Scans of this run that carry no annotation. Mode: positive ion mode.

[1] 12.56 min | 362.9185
m/z 158.9639  100%; 165.0904  13%; 219.2231  15%; 226.9534  26%; 236.1041  16%; 295.1458  15%; 305.1733  20%; 361.1570  22%; 361.2342  66%; 361.2687  52%.

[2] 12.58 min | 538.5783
m/z 256.2618  64%; 268.2963  35%; 282.3154  77%; 283.3241  33%; 284.2945  65%; 285.2943  37%; 286.3132  35%; 495.2549  35%; 536.5792  100%; 536.6096  56%.

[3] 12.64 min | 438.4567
m/z 121.0719  60%; 123.0435  100%; 137.1323  56%; 186.1860  64%; 223.0916  56%; 237.1051  55%; 239.1107  55%; 281.1462  74%; 371.1588  75%; 438.4599  88%.

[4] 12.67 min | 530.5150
m/z 226.9599  100%; 235.1281  98%; 385.2823  56%; 427.3177  60%; 496.8856  70%; 527.3639  65%; 527.4467  64%; 527.6367  62%; 528.4196  84%; 528.5564  73%.

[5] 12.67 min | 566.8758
m/z 158.9643  44%; 226.9495  100%; 282.3116  25%; 283.3276  12%; 294.9334  10%; 511.5611  9%; 563.3693  22%; 564.3833  13%; 564.5975  35%; 565.3192  11%.

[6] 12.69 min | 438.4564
m/z 123.0790  24%; 177.0973  22%; 186.1845  22%; 202.2219  22%; 235.1287  22%; 251.1433  20%; 265.1383  32%; 362.2699  35%; 436.2467  31%; 438.4619  100%.

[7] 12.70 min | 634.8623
m/z 158.9621  21%; 226.9506  100%; 227.9506  9%; 318.1523  7%; 337.1658  7%; 362.9268  15%; 449.2486  6%; 522.6082  7%; 610.0920  7%; 631.5652  6%.

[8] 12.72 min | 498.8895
m/z 90.9745  15%; 158.9649  100%; 226.9517  63%; 275.1740  13%; 457.2832  14%; 481.3241  11%; 495.5663  37%; 496.5399  41%; 496.5775  33%; 496.8289  25%.

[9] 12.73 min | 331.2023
m/z 109.1016  82%; 123.0842  100%; 175.0752  80%; 224.1454  86%; 234.1478  82%; 245.0379  78%; 273.1537  84%; 275.1212  80%; 328.2249  80%; 329.1838  100%.

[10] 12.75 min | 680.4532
m/z 132.1052  45%; 226.9533  58%; 249.1176  47%; 362.9307  84%; 373.2070  46%; 551.3168  100%; 607.3962  80%; 649.9294  44%; 663.4529  62%; 680.4597  51%.

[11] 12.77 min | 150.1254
m/z 66.9081  26%; 117.0460  27%; 118.0667  32%; 119.0650  74%; 120.0816  43%; 121.0723  25%; 122.0818  24%; 123.0713  25%; 134.0973  71%; 135.1035  100%.

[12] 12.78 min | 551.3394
m/z 237.1365  27%; 239.1391  29%; 254.2852  52%; 268.3025  34%; 282.3174  100%; 283.3151  35%; 464.5170  46%; 492.5493  32%; 549.3493  54%; 549.4081  28%.

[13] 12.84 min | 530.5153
m/z 193.0854  66%; 235.1339  63%; 240.9744  63%; 259.1703  63%; 287.2065  61%; 375.3341  61%; 488.4821  66%; 527.2900  76%; 528.4488  100%; 528.5513  92%.

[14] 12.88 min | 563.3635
m/z 158.9644  55%; 175.9482  9%; 226.9516  100%; 265.0989  13%; 282.3113  13%; 291.1556  11%; 416.7307  9%; 473.3969  11%; 561.3615  21%; 561.4501  13%.

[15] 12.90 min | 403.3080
m/z 135.0031  63%; 147.0432  61%; 161.0929  77%; 191.0680  100%; 203.0134  67%; 263.1349  83%; 265.1114  79%; 313.2032  64%; 345.1953  64%; 401.2960  67%.

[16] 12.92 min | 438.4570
m/z 123.0447  60%; 154.1633  59%; 164.9168  67%; 186.1889  100%; 200.2009  57%; 214.2156  60%; 351.1795  80%; 371.1559  71%; 403.2346  58%; 436.2621  97%.

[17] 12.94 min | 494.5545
m/z 128.1620  43%; 158.9646  100%; 175.1393  44%; 226.9495  80%; 254.2900  42%; 267.1260  72%; 289.9692  64%; 345.2084  64%; 427.3167  55%; 491.4973  45%.

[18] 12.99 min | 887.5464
m/z 226.9505  49%; 375.2968  33%; 380.2117  30%; 447.9726  29%; 523.5994  32%; 609.2693  100%; 610.2739  41%; 615.2965  30%; 884.7543  33%; 885.6257  33%.

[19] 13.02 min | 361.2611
m/z 158.9658  100%; 190.1201  24%; 211.1041  29%; 226.9478  53%; 233.1195  25%; 242.1086  22%; 245.1750  28%; 263.0932  30%; 359.2035  32%; 359.2714  24%.

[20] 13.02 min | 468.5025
m/z 116.0538  69%; 172.1131  76%; 236.1347  60%; 258.2774  49%; 338.3772  53%; 380.2341  51%; 389.1464  59%; 427.2791  50%; 450.5011  62%; 466.5282  100%.

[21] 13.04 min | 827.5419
m/z 226.9505  49%; 319.2221  45%; 352.8947  29%; 353.8979  25%; 420.8899  60%; 421.8804  37%; 522.6035  31%; 759.5765  100%; 760.5828  58%; 761.5676  26%.

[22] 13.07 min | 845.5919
m/z 158.9672  67%; 182.1951  47%; 226.9504  100%; 250.1574  43%; 348.1425  51%; 362.9251  98%; 522.5853  65%; 613.6127  45%; 617.6079  41%; 685.4603  45%.

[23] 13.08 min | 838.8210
m/z 226.9528  75%; 294.9397  15%; 335.1864  17%; 362.9278  81%; 416.0336  16%; 430.9149  100%; 498.9071  27%; 522.6033  14%; 566.8859  13%; 837.1924  14%.

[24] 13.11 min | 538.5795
m/z 200.9518  19%; 226.9500  20%; 254.2890  17%; 256.2622  26%; 282.3132  36%; 286.3128  28%; 364.7927  19%; 482.5223  16%; 520.5776  24%; 536.6156  100%.

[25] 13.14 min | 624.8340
m/z 158.9665  40%; 216.9222  77%; 226.9540  83%; 242.9282  44%; 284.9119  38%; 352.9030  100%; 362.9292  84%; 420.8869  47%; 430.9157  48%; 621.4235  49%.

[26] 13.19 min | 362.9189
m/z 90.9750  53%; 158.9637  100%; 177.1319  20%; 207.0767  17%; 217.0760  18%; 226.9241  23%; 226.9518  29%; 264.1487  16%; 322.0539  16%; 361.2221  17%.

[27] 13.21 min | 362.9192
m/z 90.9745  22%; 158.9635  100%; 161.0924  16%; 201.0643  19%; 226.9487  29%; 234.1264  19%; 244.8167  17%; 320.2256  22%; 349.1080  17%; 361.2278  17%.

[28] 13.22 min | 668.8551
m/z 158.9622  98%; 226.9524  84%; 242.9269  59%; 324.8691  45%; 335.0827  47%; 362.9240  54%; 430.9176  100%; 464.8177  50%; 634.8860  57%; 665.5070  85%.

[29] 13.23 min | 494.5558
m/z 158.9619  28%; 172.0965  23%; 220.9349  100%; 288.9191  43%; 320.2690  21%; 354.8930  29%; 361.0236  23%; 409.8159  23%; 430.2803  21%; 488.0687  27%.

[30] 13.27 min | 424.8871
m/z 214.9159  61%; 220.9353  46%; 232.9280  100%; 250.9389  58%; 288.9192  33%; 318.3589  27%; 344.8730  38%; 362.8936  28%; 362.8982  39%; 402.3276  27%.

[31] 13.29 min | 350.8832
m/z 121.0633  40%; 125.9828  39%; 133.1045  39%; 214.9162  63%; 220.1052  40%; 232.9269  61%; 232.9616  45%; 271.0099  40%; 294.9203  40%; 349.1676  100%.

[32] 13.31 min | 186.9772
m/z 69.9519  33%; 98.9560  37%; 100.9571  67%; 102.9555  33%; 118.9631  35%; 125.0147  33%; 126.9685  100%; 128.9616  41%; 163.9665  38%; 174.9062  40%.

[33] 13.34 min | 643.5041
m/z 244.0217  39%; 262.2509  89%; 280.2670  41%; 288.1522  34%; 338.1774  38%; 500.4862  57%; 518.4890  100%; 519.5197  49%; 520.4948  50%; 640.4196  38%.

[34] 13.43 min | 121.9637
m/z 103.0586  68%; 103.9516  55%; 107.0728  100%; 116.9700  52%.

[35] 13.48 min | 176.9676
m/z 110.0599  37%; 113.9610  38%; 115.0237  42%; 116.9344  100%; 116.9766  37%; 122.9472  50%; 124.9793  60%; 138.9492  40%; 158.1222  38%; 163.9351  38%.

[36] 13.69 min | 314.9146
m/z 110.1060  34%; 136.9227  100%; 149.0632  41%; 161.0896  31%; 180.9438  31%; 226.0776  31%; 243.8834  40%; 261.8872  35%; 273.8929  31%; 299.9043  45%.

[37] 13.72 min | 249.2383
m/z 142.0155  42%; 145.9784  42%; 161.9420  42%; 167.9154  54%; 174.9277  51%; 177.9150  58%; 188.9473  63%; 203.9334  47%; 204.9294  46%; 208.9415  100%.

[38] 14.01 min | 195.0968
m/z 97.9864  43%; 117.9365  44%; 118.9677  39%; 119.9640  44%; 137.0926  55%; 138.9506  93%; 140.9483  40%; 152.9740  48%; 156.9572  44%; 174.9739  100%.

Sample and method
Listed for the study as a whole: Acropora, Porites
Acquired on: maXis
Method: maXis qTOF positive mode
Transect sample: A
Setting: Flint island
Extract: 70% methanol
Material: coral or algae tissue disc
Dataset: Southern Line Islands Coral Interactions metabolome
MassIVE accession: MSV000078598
